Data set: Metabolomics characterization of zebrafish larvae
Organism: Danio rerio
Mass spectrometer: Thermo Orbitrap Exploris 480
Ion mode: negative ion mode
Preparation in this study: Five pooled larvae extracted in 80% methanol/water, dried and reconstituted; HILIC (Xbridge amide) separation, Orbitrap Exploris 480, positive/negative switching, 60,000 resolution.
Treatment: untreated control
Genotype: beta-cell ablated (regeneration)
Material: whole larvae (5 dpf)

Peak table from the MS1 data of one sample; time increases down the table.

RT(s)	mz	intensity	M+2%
286	88.004	4.4e5	-
286	103.015	1.2e5	-
287	254.015	3.7e5	-
287	142.999	3.4e5	-
287	111.009	3.1e5	-
287	303.053	1.4e5	-
287	294.067	1.3e5	-
287	269.106	7.3e4	-
287	217.017	5.7e4	-
289	200.998	7.1e4	-
290	219.015	6.1e4	-
292	149.064	9.4e4	-
294	324.060	5.1e5	-
294	150.067	3.9e5	-
294	172.098	2.6e5	-
294	232.925	1.4e5	-
294	133.060	1.3e5	-
294	391.033	1.0e5	-
294	343.098	1.0e5	-
294	106.078	7.9e4	-
294	293.151	7.8e4	-
294	154.947	6.5e4	-
294	762.576	9.5e4	-
294	263.140	7.9e4	-
295	278.090	2.5e5	-
297	109.041	2.0e5	-
297	164.035	6.4e4	-
297	871.560	3.3e5	-
297	124.002	1.1e5	-
297	765.577	6.1e4	-
298	874.560	1.9e5	-
298	323.062	8.6e4	-
300	354.048	8.0e4	-
301	786.508	2.6e5	-
301	872.564	1.9e5	-
301	155.010	7.8e4	-
301	121.016	7.7e4	-
301	257.206	6.8e4	-
301	833.545	6.0e4	-
301	117.027	1.5e5	-
301	161.017	8.5e4	-
301	888.576	7.2e4	-
302	162.021	4.8e5	-
302	171.066	4.2e5	-
302	85.030	2.8e5	-
302	281.109	9.7e4	-
302	218.963	6.9e4	-
303	129.019	6.4e5	-
303	126.965	3.4e5	-
303	103.004	1.4e5	-
305	787.511	1.2e5	-
305	99.009	4.7e5	-
307	103.015	9.8e4	-
308	111.009	1.6e5	-
309	112.988	1.4e5	-
309	220.065	8.3e4	-
311	116.929	4.7e5	-
311	134.047	3.8e5	-
312	95.025	2.7e5	-
314	160.038	9.0e4	-
314	107.054	1.3e5	-
314	293.052	1.1e5	-
314	173.005	1.0e5	-
314	181.072	9.3e4	-
314	143.046	8.4e4	-
314	180.013	7.9e4	-
314	192.990	7.0e4	-
314	200.019	6.9e4	-
314	302.057	6.0e4	-
315	171.043	5.9e4	-
317	89.024	3.6e5	-
318	744.566	2.7e5	-
318	232.925	1.4e5	-
318	227.104	9.3e4	-
318	196.994	7.9e4	-
318	352.043	7.5e4	-
318	761.581	7.0e4	-
318	452.105	6.7e4	-
318	222.044	5.9e4	-
318	143.033	4.9e5	-
318	172.958	3.5e5	-
318	220.084	1.9e5	-
318	180.034	1.5e5	-
318	99.030	1.5e5	-
318	143.039	1.4e5	-
318	330.061	1.3e5	-
318	194.906	1.2e5	-
318	103.015	1.0e5	-
318	314.208	7.7e4	-
318	291.099	7.3e4	-
318	230.065	6.8e4	-
318	208.934	6.5e4	-
318	332.058	6.0e4	-
318	154.947	5.8e4	-
319	171.008	2.3e5	-
319	178.072	1.9e5	-
321	239.079	6.5e4	-
322	79.030	5.3e5	-
322	92.034	3.5e5	-
322	279.039	3.5e5	-
322	235.046	2.6e5	-
322	136.028	1.2e5	-
322	143.039	1.2e5	-
322	204.022	6.8e4	-
322	362.072	6.0e4	-
322	290.063	1.3e5	-
322	141.989	1.3e5	-
322	141.020	9.6e4	-
322	113.989	5.9e4	-
323	290.072	5.6e4	-
324	825.546	2.2e5	-
324	589.176	2.1e5	-
324	296.090	1.8e5	-
324	235.060	1.3e5	-
324	529.155	1.1e5	-
324	294.106	6.7e4	-
324	347.110	6.6e4	-
324	254.087	4.4e5	-
324	73.030	2.2e5	-
324	261.128	1.6e5	-
324	89.007	1.5e5	-
324	147.959	1.2e5	-
324	252.063	1.2e5	-
324	253.083	9.8e4	-
324	192.053	9.7e4	-
324	305.070	8.3e4	-
324	215.073	8.0e4	-
324	289.037	6.9e4	-
324	394.100	6.8e4	-
324	216.053	6.3e4	-
326	79.030	5.1e5	-
326	90.028	2.6e5	-
329	87.009	9.4e4	-
330	281.051	2.4e5	-
330	748.568	1.0e5	-
330	868.570	7.7e4	-
330	225.063	7.1e4	-
331	88.004	4.2e5	-
331	333.094	2.1e5	-
331	201.058	2.0e5	-
331	93.021	1.3e5	-
331	227.059	7.5e4	-
332	281.036	1.2e5	-
332	344.118	8.4e4	-
332	422.114	6.6e4	-
333	115.021	6.2e4	-
334	79.030	6.0e5	-
334	186.046	1.8e5	-
334	457.133	1.1e5	-
334	91.031	1.0e5	-
334	91.029	9.3e4	-
334	297.059	8.5e4	-
335	264.074	1.6e5	-
335	263.041	8.1e4	-
335	326.111	2.3e5	-
335	348.092	1.7e5	-
335	736.492	1.2e5	-
335	469.134	1.1e5	-
335	286.068	8.9e4	-
335	236.104	8.0e4	-
335	190.044	7.4e4	-
335	238.065	5.8e4	-
335	236.050	5.8e4	-
337	88.004	4.8e5	-
337	826.552	8.8e4	-
337	471.149	3.7e5	-
337	822.548	3.7e5	-
337	272.056	3.1e5	-
337	190.052	1.9e5	-
337	289.068	1.5e5	-
337	747.566	1.3e5	-
337	274.053	1.2e5	-
337	289.037	9.5e4	-
337	189.055	9.0e4	-
337	286.127	8.1e4	-
337	120.020	7.7e4	-
337	141.019	6.8e4	-
337	300.092	6.5e4	-
337	737.495	6.2e4	-
337	318.082	6.0e4	-
337	327.114	5.8e4	-
337	410.095	5.8e4	-
337	282.252	5.7e4	-
338	103.015	1.2e5	-
338	270.040	7.7e4	-
339	824.544	3.3e5	-
339	307.067	1.3e5	-
340	304.067	2.3e5	-
340	300.193	1.2e5	-
340	299.075	1.0e5	-
340	172.044	9.7e4	-
340	218.068	6.8e4	-
340	196.994	6.3e4	-
340	235.109	5.6e4	-
341	90.028	4.9e5	-
341	495.147	1.0e5	-
341	89.021	8.7e4	-
341	399.128	5.6e5	-
341	236.095	4.1e5	-
341	236.091	2.8e5	-
341	294.038	1.1e5	-
341	410.134	9.2e4	-
341	252.074	9.2e4	-
341	342.050	8.2e4	-
341	797.545	7.6e4	-
341	265.119	5.8e4	-
342	839.562	7.2e4	-
343	236.059	9.6e4	-
345	163.039	1.2e5	-
345	160.038	7.2e4	-
346	295.228	6.5e4	-
346	746.577	5.7e4	-
347	91.031	5.9e4	-
347	388.112	1.4e5	-
347	423.138	1.2e5	-
347	159.034	1.2e5	-
347	397.116	1.1e5	-
347	198.019	8.0e4	-
347	152.023	5.8e4	-
348	164.058	2.7e5	-
348	191.108	1.6e5	-
348	823.555	1.6e5	-
348	838.560	1.4e5	-
348	293.151	1.1e5	-
348	253.050	6.8e4	-
349	208.077	6.9e4	-
349	116.929	5.1e5	-
351	209.080	6.2e5	-
351	159.028	3.6e5	-
351	265.100	8.1e4	-
354	256.095	1.7e5	-
354	141.020	7.6e4	-
354	782.582	7.3e4	-
354	303.130	6.3e4	-
355	99.009	2.3e5	-
355	140.010	6.0e4	-
356	79.030	4.6e5	-
358	236.043	2.4e5	-
358	201.027	7.4e4	-
359	158.040	1.2e5	-
361	135.031	6.3e5	-
362	666.086	1.1e5	-
362	114.031	8.8e4	-
363	265.075	2.8e5	-
363	109.986	1.7e5	-
363	103.015	1.1e5	-
363	225.024	9.1e4	-
363	157.012	7.5e4	-
363	97.004	7.3e4	-
363	243.081	6.4e4	-
364	251.059	4.1e5	-
364	763.511	2.5e5	-
364	840.530	6.0e4	-
364	851.563	3.2e5	-
364	132.012	2.8e5	-
364	109.041	1.5e5	-
364	130.051	1.3e5	-
364	873.576	1.1e5	-
364	223.798	9.4e4	-
364	720.498	5.8e4	-
365	218.068	4.9e5	-
365	144.036	4.1e5	-
365	220.084	4.0e5	-
365	172.958	3.8e5	-
365	330.047	3.6e5	-
365	278.090	2.6e5	-
365	243.062	2.3e5	-
365	232.925	2.0e5	-
365	254.991	1.9e5	-
365	222.077	1.8e5	-
365	232.047	1.6e5	-
365	292.069	1.5e5	-
365	252.088	1.4e5	-
365	144.049	1.3e5	-
365	235.060	1.3e5	-
365	196.994	1.3e5	-
365	362.072	1.2e5	-
365	304.067	1.1e5	-
365	324.060	1.1e5	-
365	243.171	9.7e4	-
365	330.061	9.5e4	-
365	297.059	8.0e4	-
365	313.239	8.0e4	-
365	292.892	7.7e4	-
365	834.507	7.5e4	-
365	218.963	7.0e4	-
365	154.947	6.9e4	-
365	266.089	6.4e4	-
365	256.988	6.1e4	-
365	256.961	5.8e4	-
365	225.796	5.7e4	-
366	864.576	2.2e5	-
366	221.800	6.5e4	-
367	92.035	5.9e5	-
367	762.508	5.4e5	-
367	222.100	1.9e5	-
367	182.997	9.7e4	-
367	764.514	6.9e4	-
367	848.564	5.1e5	109
367	274.112	2.1e5	-
367	141.020	8.7e4	-
367	746.513	7.5e4	-
368	280.031	5.9e4	-
368	874.578	5.6e4	-
369	238.996	4.3e5	-
369	99.009	2.9e5	-
369	253.012	2.5e5	-
369	271.023	1.6e5	-
369	240.994	1.4e5	-
369	214.996	1.2e5	-
369	214.969	1.0e5	-
369	255.009	7.7e4	-
369	224.056	7.6e4	-
369	173.004	5.9e4	-
369	79.030	4.9e5	-
369	116.929	4.2e5	-
369	112.986	4.0e5	-
369	140.986	3.7e5	-
369	139.985	2.7e5	-
369	158.082	2.3e5	-
369	221.039	1.7e5	-
369	210.044	1.7e5	-
369	852.566	1.2e5	-
369	80.002	8.8e4	-
369	292.086	8.3e4	-
369	741.903	7.8e4	-
369	876.576	7.5e4	-
370	296.100	3.3e5	-
370	104.025	2.8e5	-
370	359.125	1.5e5	-
370	246.992	1.3e5	-
370	237.044	9.1e4	-
370	100.934	7.1e4	-
370	334.134	6.8e4	-
371	242.187	1.9e5	-
371	176.039	1.8e5	-
371	212.050	1.6e5	-
371	481.246	1.4e5	-
371	201.088	1.3e5	-
371	243.124	7.1e4	-
371	217.108	6.8e4	-
371	209.104	6.7e4	-
371	342.050	6.2e4	-
371	264.107	4.4e5	-
371	168.060	4.3e5	-
371	326.074	3.7e5	-
371	537.234	2.9e5	-
371	539.250	1.4e5	-
371	321.109	1.4e5	-
371	300.040	1.1e5	-
371	291.126	7.4e4	-
371	322.077	6.2e4	-
372	318.029	5.6e5	-
372	205.035	3.9e5	-
372	226.124	3.4e5	-
372	281.099	2.4e5	-
372	215.997	2.4e5	-
372	212.023	2.3e5	-
372	295.140	2.1e5	-
372	446.238	2.1e5	-
372	404.138	1.7e5	-
372	457.268	1.6e5	-
372	146.082	1.5e5	-
372	219.101	1.4e5	-
372	627.375	1.3e5	-
372	230.135	1.3e5	-
372	266.104	1.3e5	-
372	364.118	1.2e5	-
372	410.131	1.0e5	-
372	353.162	1.0e5	-
372	260.096	9.8e4	-
372	414.138	8.0e4	-
372	316.121	6.7e4	-
372	92.048	6.7e4	-
372	211.109	6.2e4	-
372	436.146	6.1e4	-
372	225.120	6.0e4	-
372	445.136	5.9e4	-
372	153.099	5.8e4	-
372	404.120	5.7e4	-
373	119.035	4.2e5	-
373	565.200	4.1e5	-
373	341.037	3.8e5	-
373	152.996	3.6e5	-
373	207.087	3.0e5	-
373	284.125	2.9e5	-
373	88.040	2.8e5	-
373	362.084	2.4e5	-
373	251.114	2.1e5	-
373	385.572	2.1e5	-
373	244.100	2.1e5	-
373	221.067	2.0e5	-
373	379.172	1.8e5	-
373	200.986	1.7e5	-
373	215.056	1.3e5	-
373	385.070	1.3e5	-
373	328.056	1.3e5	-
373	185.082	1.1e5	-
373	170.991	1.1e5	-
373	328.152	1.1e5	-
